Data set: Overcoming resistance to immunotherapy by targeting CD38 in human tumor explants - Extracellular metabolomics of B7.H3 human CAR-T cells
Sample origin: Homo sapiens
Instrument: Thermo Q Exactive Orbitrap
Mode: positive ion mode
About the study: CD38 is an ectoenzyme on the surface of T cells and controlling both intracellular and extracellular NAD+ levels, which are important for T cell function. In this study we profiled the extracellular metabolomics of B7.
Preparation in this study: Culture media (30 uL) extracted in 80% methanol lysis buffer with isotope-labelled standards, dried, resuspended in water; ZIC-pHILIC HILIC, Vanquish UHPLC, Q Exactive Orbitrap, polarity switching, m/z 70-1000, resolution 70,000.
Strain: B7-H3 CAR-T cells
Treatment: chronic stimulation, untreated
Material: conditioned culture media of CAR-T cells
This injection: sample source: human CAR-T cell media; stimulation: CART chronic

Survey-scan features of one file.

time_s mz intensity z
19 171.113 3.5e6 -
32 171.113 3.7e6 -
54 130.159 2.9e6 -
55 171.113 3.5e6 -
71 171.113 3.8e6 -
97 654.332 4.5e6 1
100 420.332 5.2e6 1
100 760.585 4.1e6 1
101 714.606 1.6e7 1
101 399.251 5.6e6 1
101 742.637 4.9e6 1
101 703.575 3.4e6 1
102 686.574 1.3e7 1
102 713.609 3.6e6 -
102 685.577 3.0e6 -
104 393.286 1.0e7 1
104 376.259 4.4e6 1
105 327.253 3.7e6 1
108 119.086 5.1e6 1
109 415.212 5.1e7 1
109 149.060 5.0e7 1
109 432.238 2.8e7 1
109 315.123 1.4e7 1
109 332.149 1.1e7 1
109 409.179 8.3e6 1
110 163.075 3.9e6 1
110 118.065 3.2e6 1
111 218.139 6.8e6 1
111 106.014 3.1e6 -
113 191.164 3.5e6 1
115 367.132 2.9e7 1
115 309.227 3.5e6 1
115 369.079 3.3e6 1
116 162.038 1.7e7 -
118 251.185 3.2e6 -
119 114.037 1.1e8 1
119 373.062 3.0e7 1
119 520.333 3.4e6 1
120 335.106 1.7e9 1
120 160.043 1.2e9 1
120 176.071 6.6e8 1
120 357.088 2.4e8 1
120 352.132 7.7e7 1
120 691.186 6.7e7 1
120 307.111 3.1e7 1
120 189.069 2.0e7 1
120 91.054 1.3e7 1
120 142.032 9.5e6 1
120 476.307 4.7e6 -
120 494.142 3.3e6 -
121 438.169 4.8e6 1
121 353.117 4.4e6 -
121 398.115 3.4e6 1
121 76.798 3.1e6 -
121 669.205 2.9e6 1
123 161.042 8.6e6 -
123 160.035 8.4e6 -
123 686.231 3.6e6 1
123 335.133 3.5e6 -
124 432.280 7.6e6 1
126 309.127 2.7e8 1
126 388.254 1.1e7 1
126 343.295 1.0e7 1
126 331.109 8.7e6 1
126 643.226 4.0e6 1
126 351.101 4.0e6 1
126 174.058 2.8e6 -
127 228.159 9.3e7 1
127 226.180 5.9e6 1
127 380.164 5.0e6 -
127 244.191 3.7e6 -
128 344.228 1.5e7 1
128 327.201 3.1e6 1
128 170.118 2.9e6 1
129 427.153 1.1e7 1
129 135.102 3.7e6 -
131 300.202 1.7e7 1
131 283.175 1.0e7 1
131 190.119 4.1e6 -
131 226.071 3.9e6 1
132 352.133 5.6e7 1
132 180.102 4.3e7 1
132 239.149 4.1e7 1
132 192.160 2.8e7 1
132 528.181 2.8e7 1
132 353.117 1.2e7 1
132 256.175 9.3e6 1
132 550.163 8.8e6 1
132 281.095 7.5e6 1
132 374.171 4.6e6 1
132 545.208 3.1e6 1
132 466.201 2.8e6 1
133 454.111 8.6e6 1
133 240.123 6.5e6 1
133 202.086 3.7e6 -
136 515.170 6.4e6 1
137 184.061 6.3e6 1
139 195.123 2.3e7 1
141 178.086 5.3e6 -
144 114.091 1.2e7 1
149 160.076 4.6e7 1
150 167.082 7.6e6 1
150 127.039 5.3e6 1
151 181.026 6.7e6 1
151 104.071 6.0e6 1
151 83.060 5.2e6 -
151 172.133 4.7e6 -
153 124.087 6.0e6 1
162 194.081 3.2e7 1
162 151.097 8.9e6 1
167 156.066 5.8e6 1
169 211.108 3.2e6 1
173 158.118 1.1e7 1
174 100.076 3.3e6 1
174 155.082 3.1e6 1
175 134.081 3.9e6 -
177 118.086 4.7e6 -
182 79.021 2.9e7 1
182 243.098 5.7e6 1
182 134.081 5.6e6 -
182 124.052 5.2e6 1
183 123.055 7.1e8 1
184 160.061 7.4e6 -
185 97.040 4.0e6 1
186 167.093 3.1e7 1
186 425.138 1.4e7 1
186 246.170 9.6e6 1
186 90.055 6.1e6 1
186 190.050 4.7e6 1
188 263.096 4.3e6 -
190 120.066 1.8e7 1
193 355.063 1.2e8 1
193 192.087 1.1e7 1
195 160.061 9.4e6 -
195 212.103 4.3e6 1
195 299.070 3.8e6 1
211 185.092 1.3e7 1
213 222.097 3.3e6 1
214 170.081 1.1e8 -
214 127.087 3.1e7 1
216 113.071 4.3e6 1
217 377.146 3.4e6 1
219 200.056 1.1e7 1
220 232.154 2.3e7 -
220 199.080 4.7e6 -
223 170.081 4.6e8 1
224 274.055 3.9e6 1
225 152.071 6.4e7 1
225 168.066 1.7e7 -
225 134.060 1.0e7 1
225 153.074 5.7e6 1
225 347.141 5.5e6 1
225 196.078 3.5e6 -
225 124.076 3.3e6 -
225 151.062 2.9e6 1
226 170.075 3.3e6 -
227 127.087 6.0e6 -
227 308.094 3.8e6 1
230 168.066 1.9e7 1
230 150.055 1.1e7 1
231 172.060 4.2e6 -
232 150.076 4.7e6 1
232 83.060 3.7e6 -
233 127.050 3.1e6 -
238 172.060 2.6e7 -
242 335.106 1.1e8 1
245 172.061 4.1e7 1
247 252.108 9.7e6 1
247 137.046 6.7e6 1
247 251.078 5.4e6 1
252 180.087 2.0e7 1
252 112.051 5.0e6 1
256 212.095 1.7e7 1
260 160.043 6.5e6 -
260 143.082 3.8e6 -
262 112.039 8.3e6 -
262 134.027 3.1e6 -
263 242.100 3.8e6 1
264 290.123 1.7e7 1
266 220.118 5.9e7 1
266 375.098 1.9e7 1
266 328.139 1.6e7 1
266 310.129 9.1e6 1
266 124.087 4.9e6 -
266 410.120 4.7e6 1
266 391.073 3.8e6 1
266 705.226 3.1e6 1
268 115.087 3.8e6 1
269 199.091 1.0e7 -
269 180.077 4.5e6 1
271 466.176 2.2e7 1
271 138.066 4.6e6 1
271 358.154 3.7e6 -
272 198.088 1.1e8 -
274 218.139 2.7e7 1
274 114.062 5.5e6 -
274 120.081 3.9e6 -
276 166.073 5.3e6 1
276 311.146 3.2e6 -
277 114.066 9.4e8 1
277 227.125 6.5e7 1
277 115.070 4.3e7 1
277 117.085 2.6e7 1
277 115.063 1.1e7 1
277 230.144 3.6e6 1
277 136.048 3.2e6 -
281 114.069 1.2e7 1
281 114.071 4.6e6 1
281 121.084 4.6e6 -
281 129.105 3.8e6 -
281 114.072 3.0e6 -
282 114.062 5.7e6 -
284 118.065 5.9e6 -
286 289.055 3.0e6 1
287 245.095 1.4e7 -
287 166.079 4.0e6 -
287 227.085 3.1e6 -
291 86.060 4.2e6 -
292 103.054 2.7e7 1
292 410.175 4.3e6 -
293 166.086 8.5e8 1
293 120.081 5.7e8 1
293 353.116 2.9e8 1
293 309.127 3.4e7 -
293 118.065 1.5e7 1
293 149.060 8.3e6 1
293 175.110 6.3e6 -
293 190.086 4.5e6 1
293 229.155 4.3e6 1
293 128.101 3.0e6 -
294 176.114 7.7e7 -
294 129.105 4.1e7 -
294 160.043 8.6e6 1
294 144.081 7.3e6 -
294 131.049 5.2e6 -
294 107.049 3.9e6 1
295 167.084 3.0e6 -
297 166.081 4.4e6 -
297 120.077 3.4e6 -
298 129.105 3.6e7 -
300 118.065 1.1e7 -
301 146.081 5.7e6 -
302 212.095 2.2e7 1
306 294.155 9.7e7 1
306 276.144 3.9e7 1
306 171.076 4.2e6 1
309 302.125 8.1e6 1
310 148.061 1.2e7 1
312 210.115 1.6e7 1
312 193.088 8.7e6 -
312 215.070 5.9e6 1
312 120.066 2.9e6 -
313 158.118 2.2e7 1
313 310.147 1.9e7 1
313 141.066 8.2e6 1
313 86.060 5.9e6 1
313 140.107 3.9e6 1
313 313.092 3.8e6 -
313 209.118 3.4e6 -
314 309.151 9.4e6 -
314 314.088 7.9e6 1
314 146.081 7.3e6 -
314 112.051 5.5e6 1
314 86.096 4.8e6 -
315 118.086 4.8e6 -
315 293.121 4.2e6 1
315 138.043 4.2e6 1
317 137.046 3.0e8 1
317 159.028 2.1e7 1
317 202.071 9.5e6 1
317 295.066 3.5e6 -
317 173.092 3.4e6 -
317 130.159 3.0e6 1
319 114.066 1.0e7 -
319 175.002 3.1e6 1
321 268.140 2.0e7 -
321 424.215 2.8e6 1
325 132.097 5.3e6 -
327 86.097 1.9e8 -
329 132.097 7.4e6 -
329 209.092 6.4e6 1
329 92.110 4.7e6 -
330 173.129 3.8e6 1
331 132.102 9.5e8 1
331 86.097 2.1e8 1
331 87.100 1.2e7 -
335 139.119 2.7e7 -
335 132.098 8.8e6 1
335 133.099 3.3e6 -
345 76.076 3.1e6 -
346 204.123 5.7e7 1
346 335.106 5.8e6 1
346 309.127 5.6e6 1
346 137.046 4.7e6 -
350 130.087 5.4e6 -
353 132.098 7.1e6 -
354 86.097 2.3e8 -
358 86.097 2.4e8 1
358 139.119 2.3e7 -
358 132.106 6.0e6 -
358 118.082 3.5e6 -
359 118.090 3.8e6 -
360 235.165 1.7e7 1
360 118.082 3.8e6 -
360 132.109 2.9e6 -
361 92.110 5.4e6 -
363 118.086 6.7e8 1
363 86.097 2.1e8 -
366 156.072 4.5e6 -
366 104.053 2.9e6 -
367 87.100 1.2e7 -
369 174.124 9.1e6 1
369 155.054 6.9e6 1
370 86.097 1.2e8 -
370 133.072 4.9e6 -
372 146.060 7.1e6 -
376 102.055 4.2e6 1
377 205.097 1.4e8 1
377 146.060 8.5e6 1
377 159.092 5.0e6 1
377 144.081 4.6e6 -
378 188.071 1.7e8 1
379 118.065 4.4e6 -
379 150.052 2.9e6 -
381 104.053 2.4e7 1
382 150.059 3.8e8 1
382 133.032 9.8e7 1
382 156.072 3.6e7 -
382 151.062 2.1e7 -
382 112.051 5.1e6 -
382 102.055 4.6e6 -
384 138.049 1.1e7 -
384 118.123 3.3e6 1
389 118.123 4.2e6 1
393 487.179 3.9e6 1
393 170.118 3.9e6 -
393 266.075 3.0e6 1
397 112.051 3.6e7 1
397 244.093 2.2e7 1
399 204.134 2.4e7 1
402 130.050 5.7e6 -
404 312.111 1.2e7 1
404 294.101 3.5e6 1
406 104.071 9.0e6 -
406 130.050 5.7e6 -
408 152.057 3.6e6 1
409 227.086 4.2e6 1
414 104.071 2.5e7 1
414 148.097 1.5e7 1
414 194.103 1.1e7 1
414 176.092 4.0e6 1
416 104.071 2.4e7 1
416 335.106 8.9e6 1
419 130.086 1.1e7 1
419 186.088 5.7e6 1
421 118.086 5.8e7 -
421 72.081 9.0e6 -
422 280.139 5.8e7 1
422 262.129 2.9e7 1
422 174.014 2.9e6 1
425 130.050 2.3e7 1
425 228.098 1.2e7 1
425 139.050 5.4e6 1
425 119.016 4.6e6 1
426 230.114 5.5e7 1
426 261.144 5.6e6 1
426 229.118 5.4e6 1
426 190.108 5.1e6 1
427 77.091 4.2e6 -
427 88.076 4.1e6 -
428 170.093 2.0e8 1
428 124.087 2.5e7 1
429 73.084 4.4e6 -
429 182.048 4.4e6 -
429 118.083 3.8e6 -
430 72.081 8.6e7 1
430 119.090 3.1e7 1
431 118.086 5.4e8 1
431 124.100 2.3e7 -
431 132.102 6.8e6 -
431 77.091 5.4e6 -
434 116.071 3.2e8 -
434 72.081 5.7e7 -
435 278.123 1.3e8 1
435 260.113 3.9e7 1
435 120.066 7.3e6 -
438 116.071 1.4e9 1
438 122.085 6.8e7 -
441 116.067 9.8e6 -
442 117.068 5.6e6 -
442 203.139 4.5e6 1
443 116.075 9.0e6 1
443 116.074 7.3e6 1
443 116.104 4.2e6 -
443 116.065 3.5e6 -
444 117.074 8.8e7 1
444 70.065 3.3e7 -
444 158.093 1.4e7 -
446 116.038 4.0e6 -
448 116.076 7.7e6 -
